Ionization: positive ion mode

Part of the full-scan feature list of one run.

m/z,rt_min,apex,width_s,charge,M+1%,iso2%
126.991,11.58,4.1e3,22,-,-,-
260.922,11.59,3.7e3,10,-,-,-
216.086,11.59,3.4e3,8,-,-,-
237.074,11.59,4.7e3,8,-,-,-
247.891,11.60,3.5e3,9,-,-,-
145.002,11.60,3.4e3,8,-,-,-
279.089,11.61,5.3e3,3,-,-,-
261.895,11.62,3.5e3,3,-,-,-
325.912,11.63,3.1e3,5,-,-,-
218.974,11.63,4.1e3,3,-,-,-
279.092,11.64,5.3e3,8,-,-,-
219.896,11.66,4.2e3,3,-,-,-
257.975,11.67,5.3e3,18,-,-,-
255.010,11.67,3.2e3,4,-,-,-
220.023,11.68,4.8e3,3,-,-,-
257.979,11.70,5.0e3,3,-,-,-
112.955,11.70,4.4e3,2,-,-,-
144.999,11.70,3.6e3,2,-,-,-
219.899,11.71,4.9e3,4,-,-,-
261.898,11.73,3.5e3,18,-,-,-
257.975,11.73,5.7e3,6,-,-,-
218.977,11.73,3.8e3,2,-,-,-
279.907,11.74,4.1e3,3,-,-,-
220.166,11.75,4.7e3,41,-,-,-
219.896,11.78,3.8e3,4,-,-,-
220.023,11.79,5.3e3,6,-,-,-
218.974,11.79,3.8e3,5,-,-,-
279.092,11.81,5.4e3,10,1,23,-
272.933,11.81,4.0e3,3,-,-,-
247.891,11.81,3.0e3,5,-,-,-
219.899,11.82,3.8e3,4,-,-,-
279.910,11.83,3.8e3,5,-,-,-
257.979,11.84,5.7e3,2,-,-,-
219.896,11.84,3.5e3,3,-,-,-
220.026,11.85,5.6e3,3,-,-,-
255.006,11.87,3.3e3,3,-,-,-
274.965,11.88,3.2e3,5,-,-,-
255.945,11.89,8.0e3,3,-,-,-
220.169,11.92,4.3e3,2,-,-,-
273.955,11.93,1.3e4,6,-,-,-
273.951,11.95,1.3e4,2,-,-,-
